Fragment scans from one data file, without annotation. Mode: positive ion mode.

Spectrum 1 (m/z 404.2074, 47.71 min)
[57.0294, 2.8]|[61.0243, 2.1]|[69.0288, 13.5]|[83.0447, 3.7]|[85.0235, 2.9]|[93.0643, 2.7]|[105.0645, 100.0]|[106.0678, 3.1]|[111.0384, 3.8]|[119.0429, 2.0]|[121.0590, 54.3]|[129.0487, 8.5]|[147.0592, 8.1]|[267.1170, 2.1]

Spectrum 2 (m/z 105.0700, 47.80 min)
[51.0137, 30.7]|[53.0296, 2.8]|[65.0280, 3.4]|[77.0276, 100.0]|[79.0431, 33.0]|[103.0421, 19.4]

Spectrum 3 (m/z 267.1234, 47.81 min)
[43.0090, 13.8]|[45.0245, 13.3]|[55.0079, 4.9]|[55.0444, 18.7]|[57.0238, 43.9]|[61.0184, 33.8]|[69.0231, 100.0]|[73.0187, 5.9]|[77.0270, 6.0]|[81.0225, 6.6]|[83.0379, 21.0]|[85.0170, 29.2]|[91.0423, 8.4]|[93.0580, 64.3]|[105.0571, 11.0]|[111.0318, 11.1]|[121.0522, 99.1]|[129.0417, 5.5]

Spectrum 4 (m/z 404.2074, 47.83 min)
[57.0242, 3.1]|[69.0233, 12.0]|[81.0226, 2.5]|[83.0380, 2.5]|[85.0174, 2.3]|[93.0588, 2.5]|[105.0584, 100.0]|[111.0322, 3.4]|[119.0368, 2.0]|[121.0525, 50.5]|[129.0422, 9.1]|[147.0524, 7.5]|[267.1099, 2.5]

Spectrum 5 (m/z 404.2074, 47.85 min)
[43.0093, 2.1]|[57.0240, 2.3]|[69.0233, 13.1]|[81.0224, 2.2]|[83.0380, 3.2]|[85.0174, 3.6]|[91.0280, 2.1]|[93.0584, 2.5]|[105.0582, 100.0]|[106.0614, 2.5]|[111.0321, 5.0]|[121.0526, 52.7]|[129.0422, 8.8]|[147.0524, 7.6]

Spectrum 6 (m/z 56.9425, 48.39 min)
[42.0345, 7.0]|[56.9418, 100.0]

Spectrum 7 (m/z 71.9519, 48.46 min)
[40.0306, 4.4]|[41.0377, 5.9]|[42.0343, 5.9]|[44.0504, 9.7]|[55.0185, 13.5]|[55.0527, 1.4]|[55.9336, 7.0]|[55.9568, 19.4]|[56.0505, 3.3]|[56.3295, 1.0]|[57.0572, 40.2]|[71.9518, 100.0]

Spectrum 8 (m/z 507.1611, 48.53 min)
[72.9367, 3.7]|[113.9634, 55.7]|[154.9902, 21.1]|[193.9202, 100.0]|[194.9226, 3.2]|[234.9463, 29.8]|[345.1516, 46.6]|[425.1069, 33.6]|[426.1141, 4.7]|[466.1324, 2.1]

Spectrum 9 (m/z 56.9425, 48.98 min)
[41.0252, 8.8]|[56.9419, 100.0]

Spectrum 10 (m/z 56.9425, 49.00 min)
[40.0264, 5.1]|[40.9707, 2.0]|[42.0303, 2.8]|[56.9415, 100.0]

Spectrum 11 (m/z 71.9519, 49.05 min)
[40.0610, 1.2]|[42.0341, 21.3]|[42.0644, 1.1]|[43.0539, 6.9]|[43.1808, 1.1]|[44.0494, 12.0]|[44.0724, 0.6]|[55.0540, 11.5]|[55.9353, 6.8]|[55.9575, 10.7]|[56.0498, 7.5]|[57.0573, 18.3]|[57.3525, 1.9]|[71.9520, 100.0]

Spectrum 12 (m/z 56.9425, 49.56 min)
[41.0378, 17.0]|[42.0211, 5.5]|[42.0334, 23.2]|[56.9422, 100.0]

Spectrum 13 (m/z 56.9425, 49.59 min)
[41.0386, 6.9]|[42.0345, 14.9]|[56.9419, 100.0]

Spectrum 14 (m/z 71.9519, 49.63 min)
[40.0148, 1.1]|[42.0344, 18.0]|[44.0496, 3.0]|[55.0532, 4.4]|[55.9354, 8.9]|[55.9573, 11.6]|[56.0494, 6.8]|[57.0582, 26.6]|[71.9522, 100.0]

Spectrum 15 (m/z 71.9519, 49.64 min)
[40.2439, 1.7]|[42.0343, 56.6]|[43.9538, 17.6]|[44.0133, 7.5]|[44.0493, 12.6]|[55.0539, 53.7]|[55.9340, 21.4]|[55.9571, 16.7]|[56.0483, 2.7]|[56.1263, 3.5]|[56.1574, 2.1]|[57.0579, 63.8]|[71.9520, 100.0]

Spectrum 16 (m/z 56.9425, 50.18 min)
[42.0325, 3.9]|[56.9417, 100.0]

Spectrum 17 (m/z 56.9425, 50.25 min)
[55.9342, 100.0]|[56.0491, 24.4]|[56.9416, 18.9]|[56.9649, 11.0]|[57.0537, 7.4]

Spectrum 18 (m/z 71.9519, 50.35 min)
[42.0342, 16.6]|[42.0549, 0.9]|[43.0547, 16.3]|[43.0736, 1.3]|[43.4542, 15.8]|[44.0129, 2.6]|[44.0496, 43.2]|[55.0540, 27.1]|[55.9341, 26.8]|[55.9570, 18.5]|[56.1691, 1.7]|[57.0557, 9.2]|[71.9516, 100.0]

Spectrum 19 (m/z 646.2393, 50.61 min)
[273.1228, 18.9]|[287.1353, 2.7]|[305.1493, 100.0]|[306.1537, 5.5]|[342.0948, 3.4]|[614.2050, 3.5]|[646.2385, 77.0]

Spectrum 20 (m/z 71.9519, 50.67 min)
[40.0902, 1.8]|[40.1557, 1.3]|[41.0397, 3.5]|[42.0330, 6.1]|[44.0488, 7.5]|[44.0588, 12.5]|[53.0387, 3.2]|[55.0538, 30.9]|[55.9357, 2.5]|[55.9572, 16.5]|[56.0495, 13.2]|[57.0573, 16.7]|[71.9515, 100.0]

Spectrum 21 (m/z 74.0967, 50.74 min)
[44.0497, 15.7]|[45.0576, 6.8]|[46.0654, 100.0]|[46.0913, 2.4]|[46.2881, 2.0]|[56.9339, 8.1]|[74.0972, 21.9]

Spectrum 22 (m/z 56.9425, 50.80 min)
[42.0296, 11.4]|[56.9409, 100.0]

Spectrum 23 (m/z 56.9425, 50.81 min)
[41.0378, 2.6]|[56.9423, 100.0]

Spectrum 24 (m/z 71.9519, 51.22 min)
[40.0678, 1.1]|[40.1174, 2.0]|[42.0333, 17.4]|[44.0503, 8.9]|[55.0542, 29.2]|[55.9341, 4.9]|[55.9553, 1.7]|[56.0498, 36.1]|[57.0572, 20.4]|[71.9516, 100.0]

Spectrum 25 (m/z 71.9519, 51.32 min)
[42.0334, 10.0]|[43.0967, 1.7]|[43.9515, 2.8]|[44.0496, 11.7]|[44.8434, 1.0]|[53.2283, 1.2]|[55.0548, 21.2]|[55.9346, 10.2]|[55.9562, 9.6]|[56.0499, 5.0]|[57.0576, 49.5]|[57.0861, 1.7]|[57.1084, 1.6]|[71.9517, 100.0]

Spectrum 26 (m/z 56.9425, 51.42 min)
[41.0266, 7.6]|[41.0384, 2.2]|[42.0349, 5.3]|[56.9422, 100.0]

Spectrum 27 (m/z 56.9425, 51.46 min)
[41.0389, 6.4]|[56.9418, 100.0]

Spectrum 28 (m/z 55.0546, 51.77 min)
[42.5229, 8.7]|[55.0538, 100.0]

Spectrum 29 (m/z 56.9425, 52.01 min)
[41.0394, 10.1]|[56.9421, 100.0]

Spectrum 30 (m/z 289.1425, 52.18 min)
[71.0487, 7.1]|[71.0767, 7.9]|[81.0667, 5.8]|[85.0982, 5.9]|[95.0834, 5.7]|[106.0848, 5.0]|[114.0722, 7.3]|[136.0456, 12.9]|[137.0462, 16.2]|[138.0484, 8.8]|[172.0463, 5.9]|[173.0464, 16.4]|[173.1109, 5.5]|[194.8580, 7.4]|[202.0555, 8.1]|[203.0578, 100.0]|[204.0597, 74.4]|[261.1518, 6.7]

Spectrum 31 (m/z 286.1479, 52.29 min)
[69.0699, 4.7]|[84.0806, 3.2]|[86.0963, 2.6]|[112.0754, 6.0]|[115.0538, 4.6]|[135.0439, 22.5]|[143.0488, 5.3]|[151.0987, 2.1]|[171.0439, 6.3]|[173.0595, 4.2]|[201.0551, 100.0]|[202.0575, 2.2]|[286.1438, 22.9]

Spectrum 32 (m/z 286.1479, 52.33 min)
[69.0701, 4.7]|[84.0808, 3.1]|[86.0965, 2.7]|[112.0755, 6.2]|[115.0541, 5.0]|[135.0443, 22.5]|[143.0491, 5.7]|[171.0440, 6.2]|[173.0596, 4.0]|[201.0552, 100.0]|[202.0580, 2.3]|[286.1442, 22.3]

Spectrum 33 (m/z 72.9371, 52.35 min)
[41.0387, 2.9]|[44.0491, 1.4]|[45.0338, 10.2]|[55.0537, 5.6]|[55.9349, 63.5]|[56.0499, 1.9]|[57.0571, 3.6]|[72.9372, 100.0]

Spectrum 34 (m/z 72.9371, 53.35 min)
[41.0388, 2.9]|[43.0174, 2.5]|[43.9830, 2.1]|[44.0493, 4.8]|[44.9968, 10.7]|[55.0544, 9.8]|[55.9345, 84.1]|[56.0498, 7.4]|[57.0541, 4.5]|[72.9368, 100.0]

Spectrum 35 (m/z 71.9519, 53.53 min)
[40.0048, 2.4]|[42.0340, 21.0]|[43.0421, 6.4]|[44.0501, 20.0]|[44.0879, 1.9]|[53.0385, 10.7]|[53.0585, 1.3]|[55.0540, 29.9]|[55.9344, 13.7]|[55.9566, 23.6]|[56.0494, 19.8]|[57.0027, 7.0]|[57.0580, 40.6]|[71.9521, 100.0]

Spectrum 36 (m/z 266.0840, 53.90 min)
[70.9571, 14.0]|[82.9588, 3.4]|[96.9729, 11.6]|[97.9686, 11.7]|[110.9890, 25.7]|[111.9839, 6.9]|[120.9736, 5.2]|[122.9884, 100.0]|[125.0044, 14.9]|[126.9843, 8.4]|[134.9890, 3.9]|[137.0045, 14.3]|[139.0170, 3.9]|[151.0202, 14.2]|[153.0341, 4.5]|[179.0512, 28.0]|[193.1089, 4.6]|[225.0554, 4.0]

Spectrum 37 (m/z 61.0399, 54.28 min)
[43.0183, 5.4]|[43.0295, 10.8]|[44.0136, 100.0]|[61.0391, 10.5]

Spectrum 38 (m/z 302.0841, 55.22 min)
[96.9734, 3.0]|[97.9689, 2.7]|[117.0696, 2.5]|[161.1321, 3.4]|[173.0042, 15.9]|[175.0200, 8.6]|[213.0358, 20.8]|[215.0515, 100.0]|[216.0536, 3.7]|[270.1328, 2.5]

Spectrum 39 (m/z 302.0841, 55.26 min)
[96.9730, 2.1]|[117.0697, 2.6]|[161.1322, 2.3]|[173.0048, 11.8]|[175.0200, 5.5]|[213.0360, 18.7]|[215.0515, 100.0]|[216.0540, 4.2]

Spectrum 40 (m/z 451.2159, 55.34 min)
[54.9874, 1.5]|[83.0863, 1.0]|[157.0316, 2.3]|[197.0648, 2.2]|[199.0786, 4.8]|[201.0948, 25.4]|[215.0502, 1.0]|[216.0598, 1.5]|[245.0843, 46.5]|[246.0867, 1.9]|[379.9446, 1.1]|[416.3008, 1.0]|[419.2837, 1.8]|[449.5505, 1.0]|[451.2153, 100.0]

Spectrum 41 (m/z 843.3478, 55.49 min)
[263.0941, 5.4]|[307.0851, 3.7]|[487.2356, 5.7]|[531.2253, 15.1]|[575.2164, 100.0]|[576.2198, 13.8]

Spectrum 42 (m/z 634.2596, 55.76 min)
[205.0957, 0.9]|[206.1007, 0.9]|[255.1126, 0.7]|[299.1390, 13.2]|[300.1419, 13.4]|[301.1190, 2.4]|[302.1205, 1.2]|[317.1115, 1.0]|[327.1318, 1.3]|[328.1356, 1.3]|[333.1429, 0.8]|[427.1486, 2.3]|[428.1542, 3.7]|[429.1622, 2.2]|[430.1691, 5.0]|[516.2309, 1.1]|[616.2431, 0.8]|[634.2576, 100.0]

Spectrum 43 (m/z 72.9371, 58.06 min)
[42.0342, 2.8]|[43.0365, 2.8]|[44.9982, 4.2]|[45.0150, 3.9]|[45.0342, 12.2]|[55.9347, 82.6]|[72.9371, 100.0]

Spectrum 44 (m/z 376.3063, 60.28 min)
[43.0205, 9.6]|[45.0364, 26.4]|[57.0727, 12.4]|[69.0727, 11.0]|[83.0882, 16.3]|[89.0627, 28.4]|[93.0726, 8.0]|[95.0884, 41.3]|[97.0680, 8.6]|[107.0887, 19.5]|[109.1041, 26.2]|[121.1041, 18.5]|[135.1199, 100.0]|[149.1352, 8.4]|[151.0996, 38.4]|[153.1307, 21.6]|[191.1826, 16.9]|[209.1930, 9.9]

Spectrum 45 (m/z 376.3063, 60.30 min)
[45.0498, 21.8]|[57.0873, 10.5]|[69.0882, 11.4]|[83.1049, 20.4]|[89.0794, 36.1]|[93.0893, 9.7]|[95.1054, 42.3]|[97.0851, 9.6]|[107.1063, 20.6]|[109.1218, 26.3]|[121.1218, 15.8]|[133.1075, 10.4]|[135.1384, 100.0]|[149.1542, 12.0]|[151.1182, 32.5]|[153.1493, 24.2]|[191.2020, 17.7]|[209.2124, 9.3]

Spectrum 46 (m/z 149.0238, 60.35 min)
[65.0568, 100.0]|[93.0533, 54.5]|[121.0496, 28.9]

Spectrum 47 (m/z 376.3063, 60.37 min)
[43.0336, 11.7]|[45.0497, 26.7]|[57.0870, 12.9]|[59.0665, 9.2]|[69.0879, 10.9]|[83.1045, 13.6]|[89.0792, 36.7]|[95.1053, 33.3]|[97.0845, 11.1]|[107.1056, 21.9]|[109.1216, 28.4]|[121.1221, 22.0]|[133.1066, 10.1]|[135.1381, 100.0]|[149.1535, 9.3]|[151.1180, 38.4]|[153.1492, 26.5]|[191.2011, 19.3]

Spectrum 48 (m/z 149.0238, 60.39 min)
[65.0568, 100.0]|[93.0534, 54.8]|[121.0496, 34.3]

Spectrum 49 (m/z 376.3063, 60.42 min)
[45.0496, 24.5]|[57.0869, 12.5]|[69.0883, 11.4]|[83.1047, 25.0]|[89.0791, 40.0]|[93.0894, 9.1]|[95.1051, 37.4]|[107.1056, 17.4]|[109.1216, 27.9]|[121.1218, 17.8]|[125.1171, 7.7]|[133.1074, 9.8]|[135.1379, 100.0]|[149.1537, 11.4]|[151.1178, 39.2]|[153.1487, 28.5]|[191.2022, 16.0]|[209.2133, 7.7]

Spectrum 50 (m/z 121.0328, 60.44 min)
[65.0567, 100.0]|[67.0472, 7.8]|[77.0567, 2.3]|[93.0534, 14.9]|[94.0599, 22.9]

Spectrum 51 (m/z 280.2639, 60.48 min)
[43.0699, 13.9]|[55.0715, 70.7]|[56.0669, 100.0]|[57.0870, 15.8]|[58.0466, 24.9]|[67.0723, 46.6]|[69.0882, 56.6]|[79.0731, 19.9]|[81.0890, 47.3]|[82.0842, 39.3]|[83.1047, 32.1]|[93.0895, 14.3]|[95.1055, 43.9]|[97.1214, 13.3]|[149.0455, 21.7]|[150.0486, 19.2]|[250.2752, 29.7]|[262.2748, 42.8]

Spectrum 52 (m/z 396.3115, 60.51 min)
[55.0561, 3.5]|[60.0830, 23.4]|[69.0719, 7.9]|[81.0716, 2.3]|[83.0875, 5.7]|[85.0304, 100.0]|[95.0872, 3.5]|[97.1032, 4.4]|[109.1031, 2.2]|[144.1037, 4.4]|[217.1969, 4.2]|[235.2081, 2.7]|[396.3126, 74.4]

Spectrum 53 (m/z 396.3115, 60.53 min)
[55.0563, 2.1]|[60.0830, 23.5]|[69.0718, 7.2]|[81.0720, 3.2]|[83.0877, 5.5]|[85.0306, 100.0]|[95.0875, 3.4]|[97.1026, 3.5]|[137.1348, 2.0]|[144.1037, 4.2]|[217.1970, 3.6]|[235.2076, 2.3]|[396.3130, 72.5]

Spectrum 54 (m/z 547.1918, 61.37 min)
[325.1485, 7.1]|[343.1179, 6.2]|[371.1550, 19.0]|[372.1615, 1.8]|[385.1657, 2.3]|[399.1459, 2.7]|[411.1575, 1.9]|[413.1645, 6.1]|[417.1528, 3.4]|[431.1724, 16.7]|[441.1518, 3.3]|[459.1665, 11.3]|[460.1712, 2.4]|[466.1775, 1.7]|[487.1628, 11.6]|[488.1631, 5.1]|[501.1788, 2.3]|[547.1919, 100.0]

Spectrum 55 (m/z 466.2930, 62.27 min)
[60.0828, 3.1]|[86.0982, 10.0]|[104.1089, 85.7]|[125.0012, 2.6]|[184.0753, 100.0]|[258.1106, 3.4]|[283.2298, 2.7]|[448.2842, 12.0]|[466.2934, 32.3]

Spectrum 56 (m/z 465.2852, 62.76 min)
[81.0720, 34.7]|[95.0876, 34.8]|[107.0883, 51.6]|[109.1036, 58.6]|[113.0258, 35.9]|[119.0882, 30.4]|[121.1048, 26.1]|[135.1192, 30.8]|[147.1191, 38.3]|[149.1352, 65.1]|[161.1334, 33.8]|[163.1505, 72.9]|[175.1494, 42.4]|[184.0766, 32.6]|[189.1671, 39.9]|[201.1664, 35.4]|[215.1825, 46.9]|[271.2447, 100.0]

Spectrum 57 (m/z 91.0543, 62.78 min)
[41.0409, 11.0]|[51.0252, 5.4]|[63.0256, 7.3]|[65.0413, 100.0]|[91.0567, 63.3]

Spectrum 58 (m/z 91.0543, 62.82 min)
[41.0401, 14.6]|[51.0245, 5.7]|[63.0247, 8.0]|[65.0402, 100.0]|[91.0557, 68.0]

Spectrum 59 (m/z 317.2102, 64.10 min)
[55.0550, 44.5]|[71.0855, 31.4]|[79.0525, 53.1]|[81.0688, 36.2]|[95.0841, 60.1]|[97.1000, 59.7]|[109.0621, 48.8]|[133.0993, 36.9]|[145.0997, 66.5]|[147.0776, 34.3]|[173.0980, 37.4]|[173.1341, 52.5]|[235.1695, 33.7]|[239.1126, 40.6]|[243.2051, 51.6]|[253.1991, 43.0]|[271.1077, 39.8]|[317.2094, 100.0]

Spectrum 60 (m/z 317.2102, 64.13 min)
[43.0552, 54.3]|[57.0329, 63.9]|[59.0500, 34.1]|[69.0688, 43.4]|[79.0528, 37.4]|[84.9592, 44.9]|[133.1029, 54.2]|[135.1145, 43.8]|[147.1157, 39.7]|[161.1289, 39.3]|[170.0909, 42.1]|[185.0962, 33.6]|[187.1111, 41.4]|[187.1476, 43.9]|[197.0589, 37.9]|[282.0288, 40.5]|[299.1996, 54.4]|[317.2072, 100.0]

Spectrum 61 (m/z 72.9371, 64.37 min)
[43.0173, 5.8]|[44.9963, 14.8]|[55.0176, 3.0]|[55.9347, 76.5]|[56.9403, 4.0]|[66.6119, 4.9]|[72.9370, 100.0]

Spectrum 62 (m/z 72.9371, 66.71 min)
[42.0341, 19.7]|[43.0174, 7.0]|[43.0350, 7.5]|[44.9914, 13.1]|[55.0534, 2.7]|[55.9347, 100.0]|[56.0487, 7.5]|[57.0574, 6.2]|[72.9369, 80.9]

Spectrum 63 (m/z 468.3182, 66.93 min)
[60.0812, 2.3]|[86.0966, 7.7]|[104.1081, 91.0]|[184.0752, 100.0]|[258.1104, 2.3]|[285.2429, 3.3]|[450.2990, 14.1]

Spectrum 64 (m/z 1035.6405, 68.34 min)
[98.9821, 1.0]|[104.1060, 10.4]|[161.0895, 1.4]|[184.0712, 6.4]|[500.3120, 2.4]|[518.3220, 40.3]|[519.3228, 4.1]|[532.3392, 1.8]|[540.3063, 6.6]|[565.3032, 2.3]|[621.4171, 1.0]|[825.3868, 1.5]|[981.0818, 1.2]|[994.9029, 1.1]|[1003.3456, 1.2]|[1026.5635, 1.8]|[1031.3639, 1.8]|[1035.6377, 100.0]

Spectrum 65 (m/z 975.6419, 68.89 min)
[86.0951, 1.2]|[104.1062, 5.3]|[184.0728, 15.8]|[476.3105, 1.4]|[477.3121, 0.9]|[482.3221, 20.5]|[483.3242, 0.8]|[494.3221, 18.0]|[495.3263, 1.2]|[496.3248, 1.1]|[516.3074, 2.6]|[517.3002, 1.2]|[585.4232, 1.9]|[677.3875, 0.7]|[906.3294, 0.5]|[971.5756, 0.8]|[972.2973, 0.7]|[975.6385, 100.0]

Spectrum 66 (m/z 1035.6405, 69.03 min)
[104.1072, 30.3]|[105.1057, 3.2]|[166.0632, 3.1]|[184.0717, 5.7]|[228.1668, 4.2]|[229.9046, 3.0]|[274.0850, 2.7]|[494.3245, 30.0]|[511.2171, 2.3]|[516.3064, 13.2]|[542.3217, 20.0]|[543.3334, 2.2]|[592.2222, 2.2]|[713.4084, 2.6]|[787.9662, 2.3]|[974.4926, 6.1]|[986.7573, 4.1]|[1035.6335, 100.0]

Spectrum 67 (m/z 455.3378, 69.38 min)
[69.0695, 74.0]|[81.0693, 54.5]|[83.0848, 100.0]|[95.0848, 54.1]|[97.1003, 79.1]|[104.1063, 43.8]|[109.0999, 65.8]|[133.1012, 69.7]|[139.0741, 48.2]|[147.1156, 44.0]|[151.1110, 63.9]|[157.0856, 79.8]|[161.1313, 50.1]|[245.2254, 90.1]|[263.2364, 92.2]|[301.2158, 63.4]|[401.3037, 68.6]|[419.3152, 46.7]

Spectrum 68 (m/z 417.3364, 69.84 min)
[55.0544, 15.1]|[69.0695, 17.4]|[83.0857, 21.4]|[95.0849, 15.0]|[97.0655, 48.3]|[109.1009, 30.6]|[163.1100, 15.7]|[173.1315, 19.1]|[177.1268, 52.5]|[184.0712, 11.3]|[201.1299, 12.8]|[269.1892, 45.0]|[273.2209, 42.2]|[325.2482, 11.4]|[381.3141, 100.0]|[382.3204, 17.8]|[399.3232, 28.3]|[417.3326, 73.9]

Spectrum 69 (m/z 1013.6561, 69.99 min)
[71.0720, 0.5]|[104.1066, 6.1]|[184.0739, 13.9]|[494.3240, 14.5]|[495.3251, 1.0]|[502.3308, 0.6]|[520.3383, 16.3]|[521.3435, 1.6]|[534.3564, 0.7]|[623.4384, 2.4]|[1013.6540, 100.0]

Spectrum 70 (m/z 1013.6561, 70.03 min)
[86.0968, 0.6]|[104.1066, 7.0]|[124.9983, 0.5]|[184.0740, 15.0]|[494.3228, 18.5]|[495.3224, 1.5]|[508.3361, 0.8]|[520.3384, 16.3]|[521.3401, 1.4]|[623.4360, 1.5]|[1013.6543, 100.0]

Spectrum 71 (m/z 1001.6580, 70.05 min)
[86.0961, 0.5]|[104.1070, 3.3]|[184.0735, 11.2]|[464.3134, 0.6]|[482.3242, 13.8]|[483.3261, 0.9]|[520.3400, 13.0]|[521.3419, 1.0]|[623.4379, 1.1]|[1001.6573, 100.0]

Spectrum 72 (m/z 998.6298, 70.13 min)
[184.0724, 20.3]|[185.0760, 2.4]|[520.3389, 87.5]|[521.3425, 100.0]|[522.3444, 3.9]|[998.6151, 2.2]

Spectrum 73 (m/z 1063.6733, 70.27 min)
[184.0732, 17.7]|[520.3388, 11.0]|[521.3430, 0.9]|[544.3394, 10.9]|[545.3425, 1.1]|[1063.6720, 100.0]

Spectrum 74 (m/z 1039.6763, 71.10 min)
[104.1071, 7.0]|[184.0739, 3.7]|[502.3299, 1.4]|[520.3417, 36.4]|[521.3442, 2.1]|[623.4406, 2.4]|[1039.6779, 100.0]

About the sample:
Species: Homo sapiens
Acquired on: 6545 Q-TOF LC/MS
Study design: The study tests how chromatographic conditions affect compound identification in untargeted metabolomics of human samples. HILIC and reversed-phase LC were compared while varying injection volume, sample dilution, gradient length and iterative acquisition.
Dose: 30 uL injection
Title: Metabolomics Workbench ST001753 - GNPS Modifying Chromatography Conditions for Improved Unknown Feature Identification in Untargeted Metabolomics
